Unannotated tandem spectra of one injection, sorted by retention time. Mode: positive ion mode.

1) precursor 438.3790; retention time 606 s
89.014   11 / 113.051   6 / 132.979   20 / 176.977   5 / 239.058   100 / 393.436   5 / 422.018   6

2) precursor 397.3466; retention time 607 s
68.926   29 / 82.958   8 / 119.098   23 / 135.022   8 / 146.993   8 / 161.046   21 / 163.036   9 / 165.022   31 / 175.023   19 / 203.190   8 / 215.112   10 / 219.198   7 / 227.081   11 / 231.100   10 / 239.090   8 / 253.145   24 / 258.007   8 / 271.286   18 / 281.111   8 / 295.180   21 / 299.126   10 / 313.202   53 / 337.366   10 / 338.257   7 / 344.067   8 / 364.384   9 / 379.395   100 / 379.713   17

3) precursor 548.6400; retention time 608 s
79.067   9 / 95.089   6 / 111.116   12 / 119.121   5 / 121.030   10 / 122.987   6 / 161.193   6 / 164.940   7 / 203.175   8 / 258.928   9 / 276.234   100 / 276.742   6 / 294.266   6

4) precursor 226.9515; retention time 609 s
84.910   11 / 90.944   100 / 125.962   7 / 158.963   11

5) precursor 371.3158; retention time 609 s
71.028   8 / 73.105   5 / 91.077   4 / 101.071   30 / 111.021   45 / 129.055   100 / 147.012   42 / 149.089   4 / 241.027   6 / 284.869   9 / 308.233   5 / 354.041   5 / 355.081   8

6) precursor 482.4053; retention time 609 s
88.979   24 / 133.116   18 / 175.048   4 / 203.157   4 / 221.027   4 / 238.988   6 / 283.173   100 / 297.059   7 / 331.222   4 / 373.003   5 / 414.973   6 / 449.515   5 / 465.311   11 / 465.729   4

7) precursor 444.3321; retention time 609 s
70.979   11 / 87.085   6 / 100.993   10 / 110.906   7 / 121.077   7 / 133.085   16 / 147.065   5 / 165.094   19 / 185.066   10 / 203.027   10 / 205.012   4 / 209.054   21 / 226.269   7 / 233.180   6 / 269.131   17 / 315.144   100 / 316.061   9 / 339.138   6 / 426.250   7 / 426.736   5 / 427.301   82

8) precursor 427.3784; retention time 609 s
71.029   51 / 85.024   31 / 129.026   64 / 139.111   19 / 147.068   27 / 148.895   15 / 151.095   10 / 184.838   22 / 203.094   100 / 233.037   16 / 255.140   20 / 269.172   26 / 315.061   12 / 324.046   12 / 367.430   17 / 391.344   25

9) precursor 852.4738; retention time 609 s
221.062   4 / 322.976   8 / 359.926   6 / 426.520   5 / 441.203   5 / 454.249   4 / 461.256   8 / 488.884   5 / 575.575   17 / 765.442   4 / 784.213   6 / 784.608   100 / 785.126   11 / 785.800   7 / 808.786   6

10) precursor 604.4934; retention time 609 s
95.035   6 / 205.187   5 / 227.239   7 / 255.221   10 / 261.187   14 / 306.983   6 / 309.198   100 / 335.114   23 / 345.181   10 / 457.352   4 / 569.396   35 / 587.610   14

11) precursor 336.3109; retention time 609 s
59.933   13 / 89.071   63 / 111.143   5 / 151.044   100 / 158.879   13 / 212.270   4 / 235.194   9 / 248.087   4 / 264.162   5 / 268.051   7 / 276.230   5 / 277.096   8 / 318.930   8 / 319.371   38 / 336.309   64

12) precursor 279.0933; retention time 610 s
56.963   8 / 81.040   9 / 148.916   70 / 165.041   11 / 167.047   13 / 178.889   4 / 194.943   31 / 201.044   23 / 219.069   75 / 223.126   100 / 232.900   18 / 235.107   20 / 237.197   6 / 251.011   90

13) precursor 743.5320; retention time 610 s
250.911   5 / 269.113   7 / 271.200   4 / 357.125   5 / 395.304   4 / 429.085   11 / 429.398   4 / 472.875   4 / 482.297   5 / 561.330   4 / 562.791   5 / 575.580   25 / 601.598   32 / 602.580   15 / 603.595   100 / 608.839   9 / 620.369   8 / 676.701   4 / 727.438   34 / 727.801   11

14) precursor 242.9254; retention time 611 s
56.965   79 / 106.968   100 / 115.007   28 / 137.063   35 / 142.155   77 / 151.136   92 / 158.971   30 / 159.877   92 / 161.182   53 / 161.884   87 / 164.054   34 / 178.011   56 / 190.143   45 / 201.906   33 / 207.857   43 / 208.250   82 / 214.147   89 / 214.894   54

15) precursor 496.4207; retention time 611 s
89.089   29 / 90.940   4 / 104.910   6 / 133.094   14 / 169.079   5 / 174.900   7 / 177.203   10 / 181.090   4 / 183.167   5 / 194.921   9 / 225.055   6 / 239.219   7 / 283.154   100 / 329.035   4 / 375.242   5 / 438.216   11 / 479.297   17 / 479.966   6

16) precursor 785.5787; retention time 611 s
184.066   10 / 243.047   4 / 265.285   7 / 601.596   100 / 602.061   12

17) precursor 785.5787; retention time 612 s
193.962   6 / 202.232   5 / 216.847   5 / 271.793   6 / 272.836   6 / 304.027   6 / 553.479   7 / 601.519   100 / 632.905   6

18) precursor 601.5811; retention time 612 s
78.929   12 / 81.040   100 / 91.124   9 / 92.961   47 / 95.103   99 / 98.940   9 / 104.976   6 / 107.117   22 / 109.081   68 / 111.120   5 / 119.063   5 / 121.094   78 / 121.992   17 / 123.127   86 / 133.122   29 / 135.131   33 / 136.944   15 / 147.022   9 / 148.015   11 / 148.985   23 / 161.131   8 / 163.182   9 / 164.977   6 / 175.048   7 / 245.024   9 / 265.790   9

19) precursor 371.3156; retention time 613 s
71.048   36 / 89.006   11 / 90.918   5 / 101.050   21 / 111.087   60 / 129.128   100 / 130.135   8 / 147.070   60 / 228.019   7 / 268.232   9 / 283.022   4 / 284.953   23

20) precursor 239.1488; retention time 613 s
89.102   100 / 97.006   4 / 105.061   6 / 119.149   10 / 133.059   35 / 163.039   8 / 176.093   6 / 193.113   4

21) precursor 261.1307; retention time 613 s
119.016   22 / 125.061   17 / 131.861   23 / 135.947   12 / 142.035   100 / 171.027   23 / 172.878   13 / 180.939   18 / 201.907   16 / 242.873   23

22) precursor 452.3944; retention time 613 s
86.053   5 / 89.019   25 / 105.062   6 / 162.921   5 / 177.044   20 / 194.938   9 / 217.798   10 / 231.078   7 / 239.224   100 / 270.722   7 / 316.892   43 / 317.269   6 / 384.114   9 / 417.235   11 / 435.351   23

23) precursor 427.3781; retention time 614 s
85.083   25 / 101.124   10 / 111.117   28 / 128.900   30 / 184.812   9 / 202.773   17 / 203.174   100 / 220.752   14 / 227.873   9 / 244.849   31 / 259.057   17 / 269.294   33 / 287.208   17 / 307.832   19 / 381.071   20 / 386.012   14

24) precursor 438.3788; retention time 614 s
70.963   6 / 89.027   38 / 133.100   33 / 151.023   7 / 194.965   14 / 239.229   100 / 240.036   9 / 287.140   5 / 353.971   5 / 379.076   5 / 395.059   4 / 403.291   7 / 421.089   7 / 421.507   10

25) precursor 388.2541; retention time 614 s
89.073   34 / 100.988   7 / 110.995   13 / 129.064   100 / 133.072   38 / 138.109   9 / 139.947   7 / 175.918   5 / 181.103   12 / 222.921   5 / 243.148   6 / 254.265   4 / 259.106   7 / 264.833   6 / 285.192   12 / 300.916   5 / 327.334   4 / 329.137   10 / 371.297   63

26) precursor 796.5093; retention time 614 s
116.941   6 / 121.057   5 / 184.013   15 / 207.937   100 / 220.997   8 / 277.131   8 / 345.074   5 / 447.736   4 / 517.025   5 / 589.568   38 / 589.948   10 / 611.357   28 / 611.744   5 / 628.821   7 / 709.590   8 / 722.514   9

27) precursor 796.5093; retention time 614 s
279.161   4 / 517.166   6 / 524.857   6 / 569.886   5 / 575.847   4 / 589.552   100 / 590.289   5 / 592.968   5 / 611.516   90 / 611.938   7 / 626.600   17 / 631.407   6 / 643.115   8 / 660.403   4 / 660.753   14 / 665.317   5 / 698.604   26 / 701.258   4 / 709.573   75 / 728.207   8 / 728.570   6 / 728.932   7 / 730.571   8 / 735.493   12 / 737.591   5 / 754.445   5 / 774.612   7 / 789.688   5

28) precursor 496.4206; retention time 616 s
89.056   27 / 98.004   6 / 98.871   5 / 105.107   28 / 116.902   5 / 132.977   45 / 165.084   9 / 176.972   10 / 195.047   7 / 197.007   6 / 224.935   7 / 239.033   10 / 271.087   7 / 283.162   100 / 314.864   10 / 375.131   9 / 384.892   7 / 401.776   4 / 479.582   10 / 483.144   12

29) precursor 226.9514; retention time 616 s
85.024   19 / 90.962   100 / 100.105   5 / 121.086   5 / 126.022   8 / 158.820   14

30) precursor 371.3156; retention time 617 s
70.943   10 / 101.120   22 / 111.081   63 / 129.095   100 / 133.066   6 / 147.061   94 / 226.068   4 / 241.129   4 / 259.171   5 / 285.052   7

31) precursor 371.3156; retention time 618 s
110.989   15 / 129.083   66 / 147.034   35 / 234.781   6 / 241.186   50 / 259.134   100 / 353.215   6 / 355.122   37 / 362.420   5

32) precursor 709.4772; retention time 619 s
109.083   10 / 134.851   9 / 324.055   8 / 445.911   9 / 475.261   7 / 488.109   9 / 575.599   64 / 576.303   5 / 597.210   15 / 597.539   100 / 598.017   6 / 598.349   6 / 629.591   8

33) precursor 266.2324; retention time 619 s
58.908   15 / 59.942   12 / 98.929   100 / 133.070   7 / 138.831   7 / 154.891   17 / 155.192   6 / 163.203   9 / 164.903   9 / 195.201   11 / 203.221   5 / 206.866   9 / 211.082   8 / 221.955   6 / 243.968   6 / 248.939   18 / 250.262   7

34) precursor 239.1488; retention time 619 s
89.045   100 / 123.029   4 / 125.950   7 / 133.006   22 / 139.032   6 / 150.015   7 / 151.016   6 / 181.090   5 / 195.071   11 / 203.048   9 / 221.130   22

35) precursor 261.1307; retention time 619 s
82.997   28 / 115.060   20 / 116.889   41 / 131.013   36 / 136.032   21 / 141.848   100 / 173.203   15 / 177.226   22 / 191.227   35 / 201.208   56

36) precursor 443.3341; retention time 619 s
83.023   8 / 89.075   12 / 93.070   6 / 110.900   8 / 121.037   35 / 129.061   14 / 133.005   35 / 141.143   7 / 147.059   7 / 158.896   7 / 164.910   17 / 203.223   65 / 209.267   6 / 228.216   12 / 245.052   5 / 269.161   33 / 271.122   9 / 314.905   7 / 315.364   56 / 321.157   12 / 323.341   6 / 339.167   9 / 342.167   9 / 384.029   13 / 427.352   100

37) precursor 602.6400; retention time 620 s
79.082   26 / 81.054   28 / 81.991   8 / 83.110   25 / 91.108   7 / 93.035   12 / 95.111   100 / 97.035   51 / 106.937   26 / 109.091   68 / 123.059   38 / 133.167   23 / 135.084   43 / 164.998   5 / 217.054   10 / 221.230   6

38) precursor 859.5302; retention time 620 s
264.955   5 / 282.972   100 / 284.123   4 / 577.509   22 / 599.485   12 / 859.536   86

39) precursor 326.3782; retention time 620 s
111.867   7 / 153.099   4 / 171.039   5 / 175.001   8 / 183.115   100 / 184.070   7 / 187.178   20 / 203.074   10 / 215.059   12 / 229.049   5 / 232.907   14 / 250.892   38 / 259.022   5 / 266.033   8 / 267.069   6 / 267.746   5 / 270.144   6 / 273.284   4 / 280.046   39 / 282.216   6 / 290.042   6 / 291.126   11 / 294.273   6 / 308.157   22 / 308.763   5 / 309.222   35 / 310.298   6 / 321.145   9

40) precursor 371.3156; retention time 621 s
71.043   12 / 101.056   28 / 111.118   43 / 129.057   100 / 147.033   86 / 268.091   7 / 355.262   6

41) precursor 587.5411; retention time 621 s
78.922   15 / 81.046   100 / 83.075   30 / 84.926   13 / 91.008   6 / 93.048   23 / 95.066   78 / 95.964   12 / 97.122   28 / 107.081   23 / 111.134   24 / 119.107   6 / 121.090   46 / 133.171   14 / 135.057   38 / 137.158   9 / 151.139   5 / 160.966   6 / 177.172   7

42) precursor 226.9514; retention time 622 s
84.954   17 / 91.033   100 / 125.911   7 / 158.917   13 / 162.965   4

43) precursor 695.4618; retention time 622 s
121.066   4 / 249.976   6 / 354.671   4 / 422.666   6 / 439.091   8 / 487.591   5 / 575.553   69 / 576.130   17 / 596.987   11 / 597.518   100 / 597.960   13 / 598.507   13 / 679.280   6

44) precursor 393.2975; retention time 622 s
70.978   34 / 89.045   53 / 122.883   27 / 132.978   33 / 150.874   16 / 163.121   9 / 195.171   100 / 233.893   13 / 251.090   7 / 256.080   9 / 289.249   10 / 292.069   9 / 305.724   20 / 333.731   19

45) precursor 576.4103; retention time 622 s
89.088   33 / 113.122   10 / 132.856   13 / 163.040   18 / 167.074   25 / 177.036   16 / 209.132   35 / 235.014   36 / 265.057   28 / 275.077   17 / 304.900   17 / 321.381   46 / 323.089   23 / 364.947   17 / 372.251   27 / 372.805   14 / 425.262   15 / 447.283   16 / 480.650   23 / 515.371   17 / 559.193   100

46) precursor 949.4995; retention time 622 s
286.837   28 / 697.422   9 / 719.922   11 / 741.559   7 / 746.526   5 / 881.598   100

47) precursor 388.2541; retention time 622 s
88.977   53 / 111.058   24 / 129.063   100 / 133.059   52 / 147.032   32 / 164.928   10 / 169.089   5 / 176.912   7 / 189.108   8 / 221.097   4 / 252.072   9 / 259.006   13 / 304.966   6 / 371.144   36 / 372.083   5

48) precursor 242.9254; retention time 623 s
106.954   100 / 113.882   20 / 136.944   48 / 138.896   18 / 141.182   37 / 142.130   26 / 169.836   14 / 179.003   25 / 187.035   16 / 208.125   42 / 214.989   33 / 226.109   35

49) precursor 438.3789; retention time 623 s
88.998   21 / 133.096   29 / 151.151   4 / 183.047   6 / 239.187   100 / 421.279   18

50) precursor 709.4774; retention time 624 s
221.215   13 / 242.873   9 / 283.348   24 / 310.198   12 / 358.755   11 / 360.030   11 / 415.084   10 / 420.903   16 / 453.479   27 / 506.018   16 / 564.451   11 / 575.476   30 / 576.047   12 / 576.878   10 / 596.981   12 / 597.627   100 / 608.402   16 / 615.347   25 / 641.590   11

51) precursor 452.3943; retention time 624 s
89.048   12 / 104.915   11 / 107.073   4 / 164.967   10 / 177.121   23 / 195.215   5 / 227.206   20 / 238.901   6 / 239.218   100 / 267.309   8 / 298.312   7 / 301.168   13 / 316.989   7 / 317.332   10 / 330.923   12 / 331.355   5 / 337.698   9 / 406.954   9

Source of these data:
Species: Komagataella phaffii
Acquired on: Orbitrap ID-X
Preparation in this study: Reverse phase Acquity HSS T3 column (2.1x150 mm, 1.8 um), ACN/water and IPA/ACN with ammonium formate and formic acid, 23 min gradient; Orbitrap ID-X, positive mode, MSn with ion trap MS3.
Method: reverse phase, positive mode, MSn (MS3) on Orbitrap ID-X
Material: yeast cells
Project: Komagataella phaffii lipids RP IDX
